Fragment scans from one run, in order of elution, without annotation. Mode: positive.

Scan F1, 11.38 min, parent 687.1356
over 20%: 687.1368. 5 to 20%: 409.2684, 447.2928, 467.3109, 505.3338, 563.3757, 621.4197. up to 5%: 99.0797, 117.0899, 157.1020, 157.1217, 175.1345, 186.1253, 233.1750, 249.0630, 313.2022, 331.2032, 337.1065, 351.2297, 371.2380, 380.2411, 380.7465, 389.2512, 437.2728, 438.2870, 438.7891, 496.3291, 496.8323, 503.3060, 506.3430, 525.3528, 554.3711, 582.8956, 583.3942, 622.4242, 679.4590.

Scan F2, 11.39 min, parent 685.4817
over 20%: 117.0906, 157.1249, 175.1351, 186.1250, 232.1131, 233.1708, 313.1999, 351.2249, 371.2411, 380.2450, 380.7449, 389.2504, 409.2661, 438.2947, 438.7854, 447.2925, 448.2924, 467.3132, 496.3370, 496.8258, 505.3324, 506.3371, 525.3537, 554.3711, 563.3830, 564.3704, 583.3967, 621.4200, 641.9382, 679.4604, 680.4377, 680.4796.

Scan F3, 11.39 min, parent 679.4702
over 20%: 337.1045, 365.1354, 366.1376, 447.2919. 5 to 20%: 108.0861, 117.0917, 157.1040, 175.1352, 186.1232, 233.1740, 331.2125, 338.1080, 342.2173, 351.2293, 371.2394, 380.2491, 389.2492, 409.2654, 409.7665, 429.2750, 438.2816, 467.3088, 467.8110, 496.3290, 496.8294, 505.3369, 506.3382, 525.3314, 554.3714, 554.8845, 563.3773, 621.4157, 677.4126. up to 5%: 115.0756, 495.3110, 676.7888.

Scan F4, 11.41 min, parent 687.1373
over 20%: 687.1353. 5 to 20%: 409.2646, 438.2882, 447.2928, 467.3079, 679.4589. up to 5%: 117.0910, 157.1225, 174.0725, 175.1339, 186.1234, 313.1927, 331.2055, 351.2248, 380.2463, 380.7457, 389.2510, 409.7674, 438.7945, 448.2984, 467.8107, 487.3268, 496.3318, 496.8257, 505.3366, 506.3423, 525.3510, 525.8574, 526.3586, 554.3744, 554.8680, 563.3777, 612.4124, 621.4219, 680.4644.

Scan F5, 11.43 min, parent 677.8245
over 20%: 337.1043, 365.1366. 5 to 20%: 117.0902, 175.1316, 186.1259, 233.1750, 288.8799, 331.2131, 338.1042, 351.2254, 366.1409, 371.2408, 380.2474, 380.7481, 389.2464, 400.7694, 409.2681, 409.7710, 429.2819, 438.2855, 438.7844, 447.2919, 467.3135, 467.8141, 496.3278, 496.8355, 503.3177, 505.3317, 525.3478, 525.8484, 554.3724, 554.8790, 563.3713. up to 5%: 81.0326, 313.2068, 497.3340.

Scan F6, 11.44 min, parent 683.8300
over 20%: 117.0927, 175.1330, 186.1258, 233.1751, 337.1075, 351.2248, 365.1351, 366.1396, 371.2406, 380.2451, 389.2492, 409.2672, 409.7665, 438.2866, 438.7876, 447.2941, 448.3003, 467.3115, 467.8138, 496.3289, 496.8310, 505.3330, 525.3492, 563.3783, 621.4218, 679.4615. 5 to 20%: 115.0756, 157.1038, 313.1971, 331.2095, 338.1115, 380.7502, 429.2795, 525.8518, 554.3687, 622.4215.

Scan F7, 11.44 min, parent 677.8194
over 20%: 337.1030, 365.1351, 366.1386, 380.2469, 438.2893, 447.2959, 467.3087. 5 to 20%: 99.0821, 117.0920, 157.1217, 175.1318, 244.1673, 288.8792, 313.2007, 322.2029, 338.1127, 351.2250, 371.2400, 380.7460, 389.2532, 408.2594, 409.2682, 438.7893, 439.3001, 467.8143, 495.3178, 496.3313, 496.8300, 505.3333, 525.3560, 525.8503, 554.3644, 554.8720, 563.3712, 583.3944, 621.4235.

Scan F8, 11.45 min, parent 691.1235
over 20%: 687.4695, 687.8050, 688.1414. 5 to 20%: 687.1335, 688.4711. up to 5%: 87.0431, 247.0497, 423.1866, 621.4140, 686.7920, 687.3962, 688.8082, 689.1509.

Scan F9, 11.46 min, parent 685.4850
over 20%: 115.0746, 117.0908, 157.1048, 175.1324, 186.1246, 233.1739, 313.2000, 337.1028, 342.2210, 351.2275, 371.2420, 380.2479, 380.7490, 389.2523, 390.2508, 409.2675, 409.7695, 410.2734, 438.2910, 438.7903, 447.2953, 448.2948, 467.3080, 467.8114, 496.3265, 496.8347, 505.3350, 506.3401, 525.3531, 525.8511, 554.8721, 563.3771, 621.4154, 622.4290, 679.4590, 680.4633.

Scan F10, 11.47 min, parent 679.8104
over 20%: 337.1051, 365.1366, 366.1400, 380.2488, 389.2496, 409.2690, 438.2888, 447.2937. 5 to 20%: 99.0805, 117.0923, 157.1013, 157.1208, 175.1322, 186.1238, 215.1495, 233.1759, 313.2008, 338.1086, 351.2267, 371.2419, 409.7706, 429.2845, 438.7872, 467.3116, 467.8138, 496.3311, 496.8279, 505.3368, 524.3434, 525.3539, 525.8571, 554.3704, 554.8743, 563.3734, 583.3911, 621.4241.

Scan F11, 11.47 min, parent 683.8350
over 20%: 117.0911, 157.1038, 175.1326, 186.1244, 233.1754, 273.1902, 313.2008, 331.2106, 337.1070, 351.2274, 365.1390, 366.1458, 371.2337, 380.2467, 380.7498, 389.2488, 409.2650, 409.7706, 438.2889, 438.7908, 447.2941, 448.2977, 467.3091, 467.8086, 496.3269, 496.8289, 505.3380, 525.3566, 525.8478, 554.3741, 563.3802, 564.3801, 583.3878, 621.4194, 679.4587, 680.4555.

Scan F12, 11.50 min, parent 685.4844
over 20%: 117.0912, 157.1032, 175.1322, 186.1241, 232.1157, 244.1674, 313.1953, 331.2123, 351.2228, 371.2429, 380.2466, 380.7436, 389.2502, 409.2704, 409.7769, 438.2866, 438.7904, 447.2911, 448.2934, 467.3135, 467.8129, 496.3282, 496.8334, 505.3342, 506.3386, 525.3514, 525.8521, 526.3502, 554.3725, 554.8745, 563.3759, 564.3761, 621.4199, 622.4175, 679.4622, 680.4651.

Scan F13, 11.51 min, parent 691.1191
over 20%: 687.4700, 687.8052, 688.1355. 5 to 20%: 687.1357, 688.4716. up to 5%: 174.0744, 232.1111, 365.1500, 563.3828, 679.4542, 688.8069.

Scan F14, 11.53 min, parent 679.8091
over 20%: 117.0909, 337.1039, 365.1375, 380.2478, 409.2685, 438.2867, 447.2945, 467.3075. 5 to 20%: 99.0793, 175.1327, 186.1219, 215.1404, 233.1741, 302.2072, 313.2011, 322.2079, 342.2198, 351.2229, 366.1416, 367.1431, 380.7491, 389.2528, 409.7665, 429.2711, 438.7943, 448.3014, 467.8149, 496.3302, 496.8318, 505.3361, 525.3472, 554.3702, 554.8752, 563.3763, 621.4200, 677.4095.

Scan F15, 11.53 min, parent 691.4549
over 20%: 687.8076, 688.1396, 688.4763. 5 to 20%: 174.0748, 203.0958, 249.0660, 447.2949, 679.4508, 687.1282, 687.4647. up to 5%: 115.0754, 247.0470, 305.0912, 307.1008, 365.1381, 390.2549, 505.3372, 563.3792, 621.4319, 688.8044, 691.4482.

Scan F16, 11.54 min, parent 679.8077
over 20%: 337.1028, 365.1356, 366.1401, 409.2671, 438.2906, 467.3113, 496.3271. 5 to 20%: 108.0869, 117.0917, 157.1221, 175.1357, 186.1250, 215.1454, 313.1989, 338.1066, 342.2213, 351.2251, 371.2465, 380.2460, 389.2557, 400.2570, 409.7711, 429.2833, 438.7892, 447.2922, 448.3013, 467.8126, 496.8331, 505.3350, 506.3344, 525.3549, 554.3754, 563.3738, 583.3904, 621.4185, 677.4133.

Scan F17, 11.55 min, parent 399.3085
over 20%: 399.3100. 5 to 20%: 115.9642, 133.9737. up to 5%: 375.9545.

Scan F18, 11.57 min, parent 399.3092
over 20%: 399.3058. 5 to 20%: 115.9618, 116.9717, 117.9605, 133.9780, 397.2897.

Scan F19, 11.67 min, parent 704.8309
over 20%: 365.1347, 409.2670, 467.3089. 5 to 20%: 117.0919, 137.1058, 157.1012, 157.1230, 175.1320, 186.1231, 313.1947, 331.2077, 351.2244, 366.1419, 380.2445, 380.7445, 389.2584, 409.7704, 429.2853, 438.2861, 438.7822, 447.2926, 467.8080, 496.3312, 496.8250, 497.3342, 505.3334, 525.3493, 554.3887, 554.8752, 561.3542, 563.3774, 621.4169, 661.9487, 679.4653.

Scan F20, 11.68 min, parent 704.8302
over 20%: 365.1371, 409.2670, 505.3357, 679.4556. 5 to 20%: 117.0893, 157.1192, 175.1332, 186.1220, 233.1762, 351.2236, 366.1395, 371.2342, 380.2449, 380.7491, 389.2477, 409.7720, 429.2845, 437.2852, 438.2872, 438.7903, 447.2861, 467.3092, 467.8171, 495.3292, 496.3354, 496.8326, 503.3127, 506.3416, 525.3505, 525.8521, 554.3530, 563.3724, 583.3925, 621.4247, 622.4246, 680.4703.

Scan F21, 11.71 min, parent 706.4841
over 20%: 365.1348, 706.4838. 5 to 20%: 380.2462, 409.2677, 447.2918, 467.3116, 496.3297, 505.3393, 554.3699, 563.3771, 621.4177, 679.4597. up to 5%: 117.0919, 157.1045, 175.1337, 215.1457, 233.1809, 244.1649, 313.1994, 351.2241, 366.1396, 371.2396, 389.2529, 409.7699, 438.2865, 438.7901, 466.2999, 467.8062, 496.8305, 506.3382, 525.3508, 525.8531, 554.8736, 583.3933, 622.4204, 641.4303.

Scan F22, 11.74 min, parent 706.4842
over 20%: 706.4822. 5 to 20%: 365.1350, 409.2680, 438.2901, 467.3065. up to 5%: 117.0917, 157.1018, 175.1307, 186.1227, 215.1411, 233.1761, 313.1975, 331.2101, 342.2206, 351.2286, 366.1412, 371.2436, 380.2449, 380.7486, 389.2496, 409.7729, 438.7862, 447.2963, 467.8105, 496.3300, 496.8290, 505.3355, 525.3495, 525.8544, 554.3737, 554.8735, 563.3757, 583.3927, 583.8996, 621.4163, 679.4605.

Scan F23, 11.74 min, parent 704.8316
over 20%: 117.0918, 365.1369, 380.2447, 389.2480, 409.2670, 438.2879, 447.2930, 467.3074, 496.3301, 496.8282, 505.3378, 525.3522, 525.8492, 563.3811, 621.4185, 679.4580. 5 to 20%: 115.0745, 157.1038, 175.1330, 186.1247, 215.1424, 244.1659, 342.2177, 351.2259, 366.1429, 380.7466, 409.7657, 410.2736, 438.7877, 448.2946, 467.8117, 506.3379, 554.3770, 583.3862, 622.4214.

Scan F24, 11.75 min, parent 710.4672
over 20%: 365.1357, 706.8158, 707.1516, 707.4880. 5 to 20%: 366.1421, 706.4841, 707.8159. up to 5%: 365.0843, 563.3710, 621.4147.

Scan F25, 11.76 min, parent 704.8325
over 20%: 351.2289, 365.1370, 366.1386, 380.2473, 389.2531, 409.2653, 438.2867, 447.2930, 467.3065, 467.8105, 496.3292, 496.8318, 505.3336, 525.3513, 525.8505, 563.3779, 621.4225, 679.4630. 5 to 20%: 115.0763, 117.0905, 157.1016, 175.1329, 186.1257, 233.1725, 273.1907, 313.1978, 342.2226, 351.7308, 409.7682, 429.2823, 438.7932, 439.2905, 554.3705, 554.8671, 622.4243, 680.4640.

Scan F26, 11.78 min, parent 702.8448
over 20%: 117.0903, 175.1327, 186.1231, 233.1749, 313.1993, 331.2078, 351.2202, 365.1364, 371.2423, 380.2458, 380.7484, 389.2538, 409.2689, 409.7712, 438.2906, 438.7869, 447.2969, 467.3082, 467.8119, 496.3310, 496.8326, 505.3343, 525.3525, 525.8492, 554.3730, 554.8758, 563.3756, 583.3892, 621.4202, 622.4242, 679.4596, 680.4570. 5 to 20%: 157.1048, 429.2834, 466.3062, 612.9131.

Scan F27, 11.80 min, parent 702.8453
over 20%: 117.0903, 175.1308, 186.1235, 351.2265, 365.1367, 380.2454, 389.2504, 409.2678, 409.7685, 438.2888, 438.7902, 447.2946, 467.3102, 467.8108, 496.3289, 496.8321, 505.3354, 525.3534, 525.8494, 526.3531, 554.3729, 563.3773, 583.3940, 583.8933, 621.4143, 679.4576. 5 to 20%: 313.2018, 342.2227, 380.7458, 448.2875, 497.3388, 506.3376, 603.4105, 612.4068, 612.9110, 622.4217.

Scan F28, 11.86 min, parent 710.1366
over 20%: 706.4841, 706.8171, 707.1526. 5 to 20%: 365.1357, 706.1480, 707.4849, 707.8181. up to 5%: 366.1399.

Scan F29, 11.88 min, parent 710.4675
over 20%: 365.1363, 706.8178, 707.1526, 707.4863. 5 to 20%: 366.1426, 706.4844, 707.8164. up to 5%: 706.1512, 708.1547.

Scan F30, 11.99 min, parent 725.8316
over 20%: 725.8323. 5 to 20%: 380.7383, 409.2635, 438.2857, 467.3054, 525.3538, 583.3914. up to 5%: 380.2480, 438.7967, 496.3341, 505.3331, 525.8516, 563.3796, 679.4578.

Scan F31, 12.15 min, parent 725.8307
over 20%: 725.8298. up to 5%: 117.0908, 186.1244, 313.1977, 351.2230, 371.2372, 380.2413, 380.7385, 389.2509, 409.2663, 409.7735, 438.2881, 438.7932, 447.2920, 467.3103, 467.8149, 496.3322, 496.8288, 505.3336, 525.3538, 525.8588, 554.3662, 583.3883, 621.4208, 679.4581, 723.9856, 724.2319.

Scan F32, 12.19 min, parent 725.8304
over 20%: 725.8300. up to 5%: 158.9618, 226.9530, 252.8775, 317.9024, 320.8621, 388.8477, 467.3087, 525.3473, 621.4141, 706.4789, 706.8176.

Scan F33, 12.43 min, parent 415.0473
over 20%: 105.0335, 149.0599, 283.0260. 5 to 20%: 150.0626, 150.9843, 195.0115, 212.9841, 230.9938, 238.9992, 265.0167. up to 5%: 106.0368, 168.9946, 177.0007, 194.9771, 211.9896, 220.9897, 257.0089, 266.9125, 281.0307, 284.0284.

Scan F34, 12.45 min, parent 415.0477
over 20%: 105.0334, 149.0591, 239.0003, 283.0257. 5 to 20%: 150.0623, 150.9841, 195.0089, 212.9843, 230.9942, 265.0161. up to 5%: 106.0382, 168.9954, 177.0014, 194.9741, 196.0144, 220.9921, 257.0089, 281.0312, 284.0285, 415.0438.

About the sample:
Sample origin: Homo sapiens
Mass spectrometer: maXis
Preparation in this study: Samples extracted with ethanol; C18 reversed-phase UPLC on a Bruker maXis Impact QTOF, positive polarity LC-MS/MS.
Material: skin swab
Clinical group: healthy late preterm infant
Method: C18 RP-UPLC maXis Impact positive mode
Accession: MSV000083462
